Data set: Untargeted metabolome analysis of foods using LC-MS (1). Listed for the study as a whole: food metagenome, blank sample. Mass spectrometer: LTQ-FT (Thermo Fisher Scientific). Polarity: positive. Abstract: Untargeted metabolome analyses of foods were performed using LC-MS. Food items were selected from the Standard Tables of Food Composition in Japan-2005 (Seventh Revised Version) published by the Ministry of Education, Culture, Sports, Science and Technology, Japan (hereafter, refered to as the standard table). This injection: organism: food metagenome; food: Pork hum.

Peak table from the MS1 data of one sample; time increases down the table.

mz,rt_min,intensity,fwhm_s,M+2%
277.216,74.61,1.3e4,22,-
614.738,74.65,1.8e4,68,-
913.507,74.65,1.3e4,68,-
993.503,74.70,4.0e4,22,-
562.949,74.70,2.1e4,12,-
748.641,74.70,1.6e4,87,-
675.746,74.76,1.5e4,54,-
885.536,74.80,1.5e4,68,-
778.399,75.00,1.3e4,18,-
967.417,75.00,1.3e4,93,-
717.516,75.11,2.1e4,55,-
999.548,75.11,1.5e4,19,-
285.075,75.17,2.3e4,21,-
1001.536,75.17,1.6e4,19,-
560.320,75.17,1.3e4,25,-
391.284,75.22,3.6e4,84,-
442.290,75.22,1.7e4,184,-
635.416,75.22,1.6e4,15,-
1039.537,75.22,1.6e4,22,-
739.494,75.36,1.8e4,52,-
743.433,75.43,3.1e4,22,-
962.236,75.43,1.7e4,37,-
893.988,75.50,3.8e4,16,-
761.446,75.50,3.6e4,22,-
386.326,75.50,2.7e4,28,-
567.402,75.50,2.1e4,19,-
915.470,75.50,2.0e4,19,-
295.226,75.72,4.7e4,42,-
293.211,75.77,2.6e4,32,-
614.739,75.77,1.5e4,88,-
750.204,75.77,1.5e4,68,-
448.341,75.82,3.8e4,25,-
328.247,75.82,2.4e4,25,-
424.280,75.82,1.6e4,36,-
333.204,75.82,1.5e4,15,-
452.277,75.93,2.9e4,22,-
959.679,76.08,1.4e4,111,-
1120.601,76.13,1.5e4,94,-
902.563,76.13,1.3e4,55,-
476.276,76.19,9.6e4,21,-
664.344,76.19,1.8e4,31,-
1023.556,76.19,1.4e4,15,-
640.344,76.26,1.8e4,33,-
315.252,76.31,1.7e5,22,-
483.415,76.31,6.3e4,28,-
279.231,76.31,1.7e4,22,-
337.235,76.31,1.6e4,22,-
985.531,76.31,1.6e4,18,-
767.434,76.34,2.4e4,71,-
504.310,76.34,1.8e4,218,-
810.569,76.34,1.6e4,29,-
836.581,76.34,1.4e4,52,-
441.372,76.44,1.6e4,18,-
538.351,76.44,1.3e4,21,-
617.404,76.49,1.7e5,20,8
599.393,76.49,4.2e4,20,-
652.441,76.49,4.0e4,20,-
657.396,76.49,1.9e4,21,-
611.249,76.59,1.4e4,28,-
876.536,76.77,1.5e4,20,-
311.221,76.81,3.6e4,128,-
750.201,76.81,1.3e4,46,-
985.534,76.90,1.2e5,21,19
832.498,76.97,2.6e4,20,-
517.717,76.97,1.4e4,39,-
295.226,77.02,4.4e4,35,-
330.264,77.02,3.9e4,27,-
426.296,77.02,3.2e4,27,-
804.412,77.02,2.7e4,27,-
412.342,77.02,2.6e4,24,-
335.219,77.02,1.9e4,26,-
806.511,77.08,2.7e4,31,-
788.477,77.15,3.3e4,25,-
315.253,77.20,1.0e5,26,-
297.242,77.20,5.3e4,26,-
313.237,77.20,2.4e4,54,-
923.499,77.25,1.3e4,44,-
795.451,77.32,3.8e4,21,-
663.408,77.32,3.7e4,21,-
645.399,77.32,2.5e4,25,-
963.490,77.32,2.0e4,25,-
633.436,77.32,1.5e4,21,-
614.737,77.32,1.5e4,37,-
696.417,77.39,4.1e4,22,-
744.451,77.39,3.3e4,22,-
328.248,77.39,3.3e4,25,-
679.389,77.39,2.7e4,19,-
701.371,77.39,2.5e4,22,-
460.301,77.39,2.0e4,181,-
424.281,77.39,1.9e4,29,-
452.277,77.45,1.3e5,22,-
700.424,77.56,2.2e4,15,-
500.332,77.63,1.9e4,29,-
810.587,77.63,1.4e4,30,-
402.357,77.70,1.5e4,21,-
426.295,77.75,3.1e4,23,-
335.219,77.75,2.3e4,27,-
330.263,77.81,5.5e4,23,-
748.639,77.88,1.4e4,48,-
962.237,77.95,2.3e4,89,-
631.275,77.95,2.0e4,15,-
367.247,77.95,1.7e4,45,-
649.461,77.95,1.5e4,19,-
1127.614,77.95,1.4e4,38,-
623.503,77.95,1.3e4,23,-
683.415,78.01,1.2e5,23,67
981.689,78.01,7.7e4,19,-
651.474,78.01,4.6e4,23,-
364.269,78.01,3.6e4,59,-
687.413,78.01,3.3e4,23,-
747.086,78.01,2.2e4,34,-
609.477,78.01,1.6e4,15,-
408.330,78.01,1.3e4,19,-
297.242,78.07,1.9e5,23,-
337.234,78.07,1.5e5,23,-
629.498,78.07,1.5e5,19,-
332.279,78.07,1.2e5,23,-
279.231,78.07,1.1e5,23,-
444.367,78.07,6.7e4,30,-
682.409,78.07,5.2e4,23,-
964.823,78.07,2.9e4,72,-
322.274,78.07,2.4e4,30,-
637.480,78.07,2.3e4,27,-
517.716,78.07,2.3e4,77,-
428.312,78.07,2.1e4,23,-
1120.608,78.07,2.1e4,47,-
1127.635,78.07,1.8e4,40,-
580.340,78.13,5.9e4,18,-
450.357,78.13,4.0e4,30,-
410.265,78.13,3.8e4,30,-
750.202,78.13,2.2e4,29,-
453.343,78.13,1.5e4,27,-
673.220,78.13,1.5e4,27,-
869.524,78.13,1.5e4,38,-
355.230,78.13,1.4e4,281,-
834.583,78.18,1.1e5,504,15
351.252,78.18,2.5e4,22,-
502.293,78.18,2.1e4,15,-
373.240,78.25,1.6e4,334,-
324.207,78.38,2.4e4,306,-
907.509,78.49,1.3e4,120,-
825.460,78.54,1.9e5,21,16
542.323,78.54,2.3e4,28,-
902.556,78.61,1.9e4,98,-
710.396,78.61,1.3e4,102,-
812.542,78.67,1.7e4,123,-
907.518,78.67,1.5e4,25,-
677.015,78.67,1.3e4,40,-
673.219,78.74,1.4e4,80,-
526.291,78.78,9.6e4,20,-
885.532,78.78,5.7e4,279,-
562.950,78.78,2.6e4,151,-
612.644,78.78,2.2e4,132,-
354.263,78.78,1.3e4,20,-
609.471,78.84,1.4e5,21,-
629.498,78.84,1.0e5,17,-
297.242,78.84,8.7e4,29,-
518.324,78.84,8.2e4,36,-
665.428,78.84,4.7e4,17,-
627.481,78.84,4.6e4,17,-
607.456,78.84,4.1e4,17,-
767.433,78.84,3.3e4,183,-
681.398,78.84,2.9e4,13,-
750.422,78.84,2.5e4,73,-
667.442,78.84,2.1e4,29,-
748.640,78.84,1.9e4,71,-
483.068,78.84,1.3e4,44,-
295.226,78.89,1.9e5,29,-
330.263,78.89,1.5e5,26,-
867.521,78.89,8.8e4,254,-
335.219,78.89,6.0e4,26,-
849.509,78.89,5.1e4,262,-
647.447,78.89,4.4e4,17,-
493.374,78.89,4.3e4,28,-
279.231,78.89,2.5e4,29,-
213.148,78.89,2.5e4,21,-
682.405,78.89,2.2e4,17,-
959.664,78.89,2.2e4,29,-
649.459,78.89,2.0e4,15,-
277.216,78.89,1.8e4,26,-
351.193,78.89,1.4e4,17,-
814.519,79.02,3.8e4,15,-
483.415,79.02,2.7e4,28,-
1003.578,79.10,1.2e5,18,-
614.738,79.15,2.0e4,27,-
361.274,79.15,2.0e4,20,-
615.350,79.15,1.3e4,18,-
979.576,79.20,1.6e5,19,17
868.525,79.20,4.1e4,166,-
750.432,79.20,1.7e4,21,-
591.353,79.25,2.3e4,15,-
337.273,79.25,1.9e4,29,-
750.199,79.25,1.8e4,60,-
959.682,79.25,1.5e4,32,-
806.502,79.25,1.4e4,26,-
460.302,79.25,1.3e4,56,-
955.576,79.29,1.5e5,18,15
472.319,79.29,1.6e4,60,-
814.558,79.29,1.6e4,45,-
442.290,79.29,1.4e4,22,-
470.383,79.34,4.4e4,35,-
227.125,79.34,1.3e4,60,-
790.516,79.39,5.2e4,19,-
850.512,79.39,2.8e4,154,-
544.264,79.39,1.7e4,18,-
520.268,79.39,1.4e4,20,-
750.423,79.46,1.7e4,60,-
295.226,79.51,1.9e5,25,-
330.263,79.51,7.8e4,25,-
426.296,79.51,5.4e4,25,-
633.398,79.51,3.3e4,20,-
607.455,79.51,2.7e4,13,-
354.263,79.51,2.2e4,17,-
336.253,79.51,1.8e4,33,-
343.266,79.56,4.8e4,80,-
277.215,79.56,1.5e4,25,-
615.388,79.56,1.4e4,13,-
647.450,79.56,1.4e4,13,-
907.509,79.56,1.3e4,36,-
749.422,79.61,5.2e4,272,-
288.253,79.67,4.3e4,23,-
902.556,79.67,2.1e4,45,-
955.524,79.75,3.9e4,20,-
750.433,79.83,1.9e4,32,-
542.323,79.89,1.2e5,33,-
663.414,79.95,3.0e4,25,-
213.148,80.02,4.0e4,23,-
335.219,80.02,3.6e4,16,-
647.445,80.02,1.8e4,16,-
836.599,80.02,1.4e4,78,-
468.308,80.09,5.6e4,36,-
317.268,80.09,2.9e4,19,-
843.094,80.16,3.2e4,23,-
560.318,80.20,2.1e4,74,-
562.070,80.20,1.7e4,43,-
615.793,80.20,1.6e4,58,-
271.209,80.20,1.2e4,58,-
814.519,80.25,7.6e4,24,-
962.237,80.25,3.5e4,84,-
964.820,80.25,2.9e4,103,-
517.716,80.25,2.8e4,89,-
563.832,80.25,2.7e4,65,-
967.413,80.25,2.2e4,158,-
520.335,80.25,1.9e4,32,-
520.267,80.25,1.9e4,43,-
1124.111,80.25,1.8e4,24,-
469.314,80.25,1.5e4,28,-
615.351,80.30,6.1e4,20,-
313.237,80.30,3.6e4,140,-
476.373,80.30,2.8e4,24,-
521.267,80.30,2.2e4,24,-
748.636,80.30,2.2e4,51,-
361.274,80.30,1.8e4,18,-
524.274,80.30,1.8e4,28,-
677.020,80.30,1.5e4,78,-
651.436,80.30,1.4e4,40,-
1019.612,80.36,4.7e4,19,-
414.357,80.36,2.9e4,29,-
614.735,80.36,2.5e4,60,-
860.541,80.36,2.0e4,15,-
747.087,80.43,2.1e4,81,-
795.451,80.56,5.2e4,14,-
631.384,80.56,1.7e4,25,-
995.612,80.68,5.5e4,29,-
650.439,80.68,3.2e4,140,-
357.278,80.68,2.3e4,21,-
375.289,80.68,2.2e4,28,-
614.741,80.68,1.9e4,40,-
480.493,80.68,1.7e4,25,-
1432.866,80.73,4.1e4,14,-
790.516,80.73,3.3e4,18,-
561.192,80.73,2.1e4,47,-
854.562,80.73,2.0e4,18,-
824.534,80.73,1.5e4,28,-
869.544,80.73,1.4e4,29,-
610.565,80.73,1.4e4,25,-
846.534,80.73,1.3e4,31,-
591.351,80.80,5.8e4,25,-
886.537,80.80,3.5e4,117,-
849.599,80.80,2.1e4,20,-
500.273,80.80,1.8e4,24,-
337.273,80.80,1.7e4,18,-
279.137,80.80,1.3e4,14,-
848.567,80.87,6.5e4,31,-
809.580,80.87,1.6e4,32,-
478.207,80.87,1.6e4,28,-
560.320,80.87,1.5e4,158,-
850.493,80.87,1.5e4,24,-
651.445,80.87,1.5e4,54,-
1132.674,80.91,9.0e4,17,-
436.281,80.91,1.8e4,39,-
672.415,80.97,7.3e4,21,-
655.389,80.97,6.8e4,18,-
359.261,80.97,2.5e4,405,-
331.283,80.97,2.1e4,18,-
493.336,80.97,2.1e4,18,-
677.371,81.02,4.3e4,21,-
693.346,81.02,1.7e4,21,-
750.430,81.06,1.3e4,18,-
391.284,81.11,2.1e4,618,-
756.430,81.22,1.5e4,27,-
850.502,81.22,1.4e4,52,-
358.367,81.33,1.8e4,26,-
299.258,81.40,6.6e4,27,-
633.529,81.40,4.7e4,19,-
317.268,81.46,1.9e5,27,-
494.324,81.46,4.8e4,38,-
727.400,81.46,2.6e4,426,-
281.247,81.46,1.9e4,27,-
562.950,81.46,1.7e4,29,-
676.453,81.54,1.5e4,100,-
812.539,81.54,1.4e4,87,-
843.093,81.66,1.9e4,60,-
612.644,81.66,1.6e4,28,-
440.372,81.66,1.4e4,26,-
747.086,81.74,1.5e4,37,-
959.663,81.74,1.3e4,22,-
848.562,81.79,6.0e4,152,-
849.606,81.79,1.8e4,87,-
519.211,81.79,1.5e4,121,-
414.357,81.87,1.0e5,29,-
850.490,81.87,1.4e4,63,-
374.362,81.97,3.0e4,28,-
750.202,81.97,1.8e4,34,-
315.252,82.02,1.3e4,83,-
509.378,82.08,2.3e4,176,-
902.557,82.08,1.7e4,79,-
709.390,82.15,3.7e4,142,-
830.553,82.21,2.0e4,122,-
388.305,82.26,5.4e4,26,-
761.445,82.26,3.9e4,26,-
743.434,82.26,1.8e4,33,-
409.235,82.26,1.6e4,33,-
750.207,82.26,1.4e4,32,-
393.261,82.29,5.8e4,22,-
484.337,82.29,4.3e4,30,-
402.321,82.29,1.3e4,18,-
508.375,82.38,7.0e4,170,-
466.292,82.44,2.8e4,26,-
710.392,82.44,1.3e4,129,-
436.282,82.52,4.0e4,31,-
806.511,82.58,2.1e4,56,-
641.370,82.58,1.5e4,20,-
438.298,82.58,1.3e4,39,-
1055.607,82.64,9.6e4,15,19
550.290,82.64,1.5e4,22,-
440.373,82.81,3.3e4,30,-
511.447,82.91,1.7e4,40,-
504.308,82.97,1.7e5,27,-
600.350,83.01,3.5e4,31,-
472.319,83.01,2.9e4,103,-
673.224,83.06,1.3e4,91,-
376.287,83.10,3.9e4,66,-
516.971,83.10,1.3e4,72,-
570.282,83.10,1.3e4,26,-
698.432,83.13,3.4e4,30,-
703.385,83.13,2.4e4,23,-
681.403,83.13,1.6e4,25,-
408.277,83.13,1.3e4,137,-
313.237,83.17,2.4e4,35,-
394.297,83.17,2.0e4,86,-
690.434,83.17,1.6e4,67,-
299.258,83.23,2.1e5,26,-
671.476,83.23,7.6e4,19,-
686.440,83.23,3.9e4,19,-
281.247,83.23,3.9e4,26,-
639.501,83.23,2.9e4,26,-
339.250,83.23,2.1e4,17,-
519.208,83.23,1.8e4,56,-
614.738,83.23,1.8e4,166,-
1124.105,83.23,1.6e4,76,-
691.443,83.23,1.4e4,27,-
846.555,83.23,1.4e4,71,-
341.250,83.29,6.2e4,185,-
687.446,83.29,6.2e4,19,61
330.263,83.29,5.1e4,23,-
964.824,83.29,2.2e4,177,-
612.643,83.29,2.0e4,205,-
677.020,83.29,1.6e4,138,-
426.291,83.29,1.6e4,51,-
1120.591,83.29,1.4e4,31,-
988.743,83.29,1.3e4,17,-
293.211,83.35,1.3e5,33,-
561.191,83.41,1.3e4,72,-
546.282,83.48,3.4e4,39,-
544.336,83.48,1.5e4,40,-
388.305,83.55,5.3e4,29,-
393.260,83.55,4.6e4,29,-
484.337,83.55,3.5e4,75,-
478.388,83.55,3.5e4,49,-
494.324,83.62,2.4e5,48,6
353.268,83.62,1.9e5,29,-
629.476,83.62,6.6e4,21,-
835.575,83.62,1.7e4,33,-
959.669,83.62,1.7e4,84,-
675.748,83.62,1.5e4,66,-
184.089,83.62,1.3e4,176,-
553.424,83.69,2.0e5,25,-
424.282,83.69,1.3e5,29,-
522.283,83.69,7.6e4,37,-
